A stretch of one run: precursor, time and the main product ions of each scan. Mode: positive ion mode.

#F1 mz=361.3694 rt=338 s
M/Z,RA
106.069,47
108.095,51
115.056,46
132.101,52
158.898,40
159.111,39
205.016,51
232.246,38
254.158,44
261.913,44
275.930,48
280.947,44
284.004,44
300.184,48
309.176,41
309.208,53
327.194,77
328.265,43
329.200,44
358.212,44
359.217,100
359.254,88

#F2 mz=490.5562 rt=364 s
M/Z,RA
97.026,28
104.105,100
125.093,30
132.098,28
147.118,29
173.128,28
214.991,32
220.940,40
233.157,28
239.241,30
254.153,30
340.154,41
343.137,29
356.238,29
356.909,27
365.149,70
375.184,29
397.237,34
410.159,31
439.238,30
449.194,30
488.384,28

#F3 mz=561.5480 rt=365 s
M/Z,RA
203.101,25
247.130,26
259.131,27
271.172,27
272.171,38
281.133,30
297.182,27
311.194,31
313.173,42
329.205,32
345.183,29
345.207,25
361.200,39
397.232,28
411.250,33
429.261,100
430.266,42
527.328,58
528.336,25
529.315,25
559.325,44
559.408,29

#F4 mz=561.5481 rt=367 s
M/Z,RA
191.104,26
193.079,38
229.121,100
245.114,49
247.134,28
257.151,27
261.146,26
277.141,32
297.181,71
298.179,26
313.174,28
329.208,56
330.210,27
359.210,25
361.199,35
411.248,46
429.258,100
430.263,34
445.265,25
511.299,29
527.326,33
559.324,42

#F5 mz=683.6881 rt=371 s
M/Z,RA
144.104,46
151.110,41
180.101,39
215.069,38
236.150,56
255.057,40
313.270,41
355.217,45
359.315,36
394.280,41
434.044,38
446.344,100
447.343,44
487.267,39
488.955,38
495.219,36
521.199,41
541.329,46
556.288,39
583.169,36
656.329,43
680.794,38

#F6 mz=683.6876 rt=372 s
M/Z,RA
187.143,34
200.103,31
217.061,31
229.121,31
243.105,40
290.927,38
301.144,36
301.169,32
321.897,34
356.091,32
426.211,36
446.353,100
474.374,68
498.265,45
514.280,38
527.098,32
548.836,34
581.401,34
583.308,33
594.637,36
643.386,32
681.427,46

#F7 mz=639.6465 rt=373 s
M/Z,RA
123.012,100
150.060,68
221.049,98
249.218,100
270.982,81
289.199,65
291.158,82
300.084,82
303.139,74
305.173,67
335.126,63
339.284,68
357.193,84
365.115,72
365.141,91
411.171,84
453.217,75
464.234,68
464.294,74
540.264,65
555.297,68
600.343,65

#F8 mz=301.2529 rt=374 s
M/Z,RA
91.082,100
109.101,69
129.070,68
135.112,73
165.162,84
185.099,73
190.089,73
203.106,74
211.147,68
222.925,73
223.062,74
245.076,81
252.141,73
257.197,76
270.143,87
276.109,68
278.136,71
281.174,73
281.234,68
283.042,73
285.224,71
295.076,69

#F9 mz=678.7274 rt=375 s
M/Z,RA
108.089,81
115.954,83
117.071,96
206.097,79
226.963,96
251.283,89
302.803,75
311.216,89
313.178,81
315.202,92
316.876,74
335.264,83
341.126,74
342.138,85
356.211,85
359.207,85
363.218,91
436.971,100
468.238,83
538.743,89
592.803,98
626.192,85

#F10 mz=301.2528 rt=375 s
M/Z,RA
105.067,89
131.083,74
133.103,84
157.099,79
172.118,84
185.126,75
205.946,79
217.049,77
223.142,74
236.208,74
245.076,86
259.282,81
259.975,74
267.224,79
281.165,77
283.050,74
283.166,82
285.179,81
286.266,95
290.154,77
299.161,84
299.238,100

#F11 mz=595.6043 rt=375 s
M/Z,RA
95.087,28
135.006,29
135.119,28
149.096,30
155.069,33
181.959,29
202.169,30
231.113,28
240.917,30
241.875,29
263.137,30
283.921,32
285.280,31
313.272,100
339.292,43
340.289,28
365.366,29
371.157,41
509.253,34
529.862,29
548.225,35
578.519,57

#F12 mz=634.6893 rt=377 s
M/Z,RA
119.082,48
121.062,48
133.100,63
144.056,58
163.057,57
167.034,53
199.010,49
200.923,56
205.111,50
209.103,52
221.141,77
226.954,100
275.135,64
301.142,60
334.278,49
343.189,48
355.221,64
368.244,48
410.340,50
466.295,70
547.346,52
617.436,65

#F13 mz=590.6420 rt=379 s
M/Z,RA
155.064,83
179.106,66
236.154,69
243.112,63
257.134,63
260.129,78
276.089,66
291.237,65
292.232,83
313.212,98
316.207,80
333.166,65
350.179,65
351.182,85
399.179,63
403.232,86
496.162,69
509.392,68
511.239,69
573.401,65
587.815,75
588.408,100

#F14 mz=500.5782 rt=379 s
M/Z,RA
79.107,16
109.101,17
125.129,15
130.038,18
144.104,19
179.143,15
227.056,15
236.147,100
303.933,15
337.878,18
341.840,16
369.229,22
387.188,15
390.814,29
413.183,17
456.210,17
467.314,18
470.977,16
482.400,17
483.379,18
485.332,26
498.221,17

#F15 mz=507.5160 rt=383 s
M/Z,RA
139.073,52
155.072,63
157.090,55
158.097,50
165.124,53
171.064,57
179.962,53
180.151,53
193.053,59
200.100,100
227.741,52
269.173,52
281.081,50
287.145,62
290.103,53
331.294,50
349.168,59
407.294,58
439.738,51
443.321,57
445.801,51
497.742,67

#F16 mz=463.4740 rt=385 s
M/Z,RA
161.055,48
171.057,59
186.078,50
193.086,100
216.098,52
233.884,62
277.145,52
295.169,57
301.173,51
317.209,51
330.910,57
337.158,48
339.222,50
341.190,51
356.171,51
361.198,52
377.152,51
380.149,49
414.247,50
421.104,55
427.272,56
460.913,49

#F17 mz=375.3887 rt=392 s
M/Z,RA
105.014,40
123.114,36
158.102,39
161.126,39
189.035,45
205.102,35
243.158,37
247.138,39
253.075,37
259.161,37
261.109,35
285.076,41
286.142,50
287.164,76
307.169,39
309.132,41
311.175,39
319.151,35
355.221,45
358.288,35
373.233,100
373.759,36

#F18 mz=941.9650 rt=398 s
M/Z,RA
145.050,24
175.951,26
185.092,23
215.146,25
231.102,24
303.230,26
347.089,22
361.229,24
401.935,22
448.288,26
456.282,22
497.301,26
500.334,25
501.185,26
611.605,23
659.358,100
660.359,27
685.385,33
721.361,23
786.496,23
826.525,29
896.708,22

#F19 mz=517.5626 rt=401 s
M/Z,RA
129.070,66
132.099,83
146.106,85
177.125,75
199.150,69
229.116,89
249.140,74
261.109,71
273.119,71
276.103,88
284.129,68
291.896,100
300.075,78
309.241,72
322.213,77
336.867,68
358.149,66
367.168,69
405.158,75
479.296,82
479.789,77
498.507,91

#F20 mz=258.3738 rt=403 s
M/Z,RA
111.116,21
115.052,19
131.084,16
133.096,19
140.143,17
149.138,29
151.093,21
159.117,20
165.127,20
165.163,16
169.099,26
175.200,19
185.058,17
187.109,19
189.978,21
197.981,34
217.111,23
229.188,20
231.193,19
238.186,16
256.206,16
256.297,100

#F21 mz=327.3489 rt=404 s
M/Z,RA
132.104,47
138.991,44
142.150,47
159.117,53
167.068,45
229.077,49
229.116,49
249.144,63
249.172,51
259.171,49
262.928,62
267.268,47
269.157,100
277.181,48
283.986,46
285.194,46
285.284,51
286.274,59
295.026,53
308.007,45
310.313,74
325.214,56

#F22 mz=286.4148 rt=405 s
M/Z,RA
110.976,51
119.085,100
123.118,57
124.027,61
133.106,60
135.123,51
142.965,58
145.074,56
149.133,53
173.089,53
186.136,51
187.109,69
192.101,70
212.147,58
220.934,52
229.065,52
229.191,51
269.207,76
271.087,52
283.242,64
284.293,94
284.326,85

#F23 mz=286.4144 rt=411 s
M/Z,RA
95.082,54
98.976,73
114.136,56
120.088,63
143.089,76
145.103,73
155.015,59
163.073,66
169.096,70
198.952,53
207.031,66
207.060,54
215.105,71
244.234,56
244.959,59
247.010,57
248.215,62
250.311,54
257.186,57
269.230,54
284.170,62
284.337,100

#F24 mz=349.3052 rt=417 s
M/Z,RA
129.990,70
149.094,67
157.053,75
171.079,92
176.084,72
207.928,67
212.200,67
230.135,79
231.935,85
232.096,97
233.067,90
247.163,84
273.304,69
287.305,72
288.325,72
291.221,75
306.239,82
311.229,79
321.157,85
328.679,100
333.280,75
347.232,95

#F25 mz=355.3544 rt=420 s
M/Z,RA
108.000,19
111.118,19
121.065,19
175.102,23
185.094,23
188.117,30
225.123,26
226.130,69
230.168,21
231.117,18
243.148,19
250.131,18
267.136,98
268.135,26
268.177,23
270.192,39
271.202,23
289.176,18
299.238,21
309.182,100
311.190,25
353.210,23

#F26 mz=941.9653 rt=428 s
M/Z,RA
175.111,28
210.161,29
222.155,28
237.088,30
300.927,31
310.243,32
313.271,30
315.247,31
343.168,34
352.897,31
407.324,32
479.281,35
486.997,28
489.358,29
659.363,100
660.360,43
680.428,31
683.379,35
685.369,42
686.392,45
730.105,32
923.483,30

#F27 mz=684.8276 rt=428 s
M/Z,RA
145.105,33
149.092,27
154.881,27
158.157,26
184.073,31
235.158,26
236.148,100
269.152,41
339.180,27
355.220,67
418.187,26
446.345,84
448.357,41
460.155,30
474.375,50
475.381,40
486.369,30
488.126,28
508.267,28
598.324,27
659.762,27
683.327,27

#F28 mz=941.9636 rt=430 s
M/Z,RA
158.964,32
213.893,34
226.947,79
229.140,32
264.969,32
288.919,34
295.152,35
313.272,64
347.100,38
347.664,36
397.314,32
473.266,35
497.162,33
592.240,32
604.398,32
619.233,32
659.356,100
659.440,35
660.368,39
685.380,39
779.560,43
926.470,35

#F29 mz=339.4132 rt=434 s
M/Z,RA
79.006,8
97.069,7
153.128,6
228.113,11
229.116,7
261.154,5
265.248,7
275.935,8
277.066,5
282.318,5
299.198,100
300.202,32
301.198,5
317.207,6
321.310,6
337.100,11
337.280,5

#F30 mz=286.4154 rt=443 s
M/Z,RA
74.065,24
116.107,25
145.112,24
146.108,26
147.117,23
156.117,29
157.100,23
161.134,25
164.113,24
171.089,25
173.122,23
177.091,23
187.078,29
189.090,26
189.166,38
208.907,29
220.938,24
247.171,25
257.217,25
270.285,25
284.295,37
284.328,100

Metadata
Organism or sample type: Cyanobacteria
Acquired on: maXis
Preparation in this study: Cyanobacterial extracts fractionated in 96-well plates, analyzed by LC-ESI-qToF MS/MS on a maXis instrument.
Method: LC-ESI-qToF MS/MS, maXis
Data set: Cyanobacteria
MassIVE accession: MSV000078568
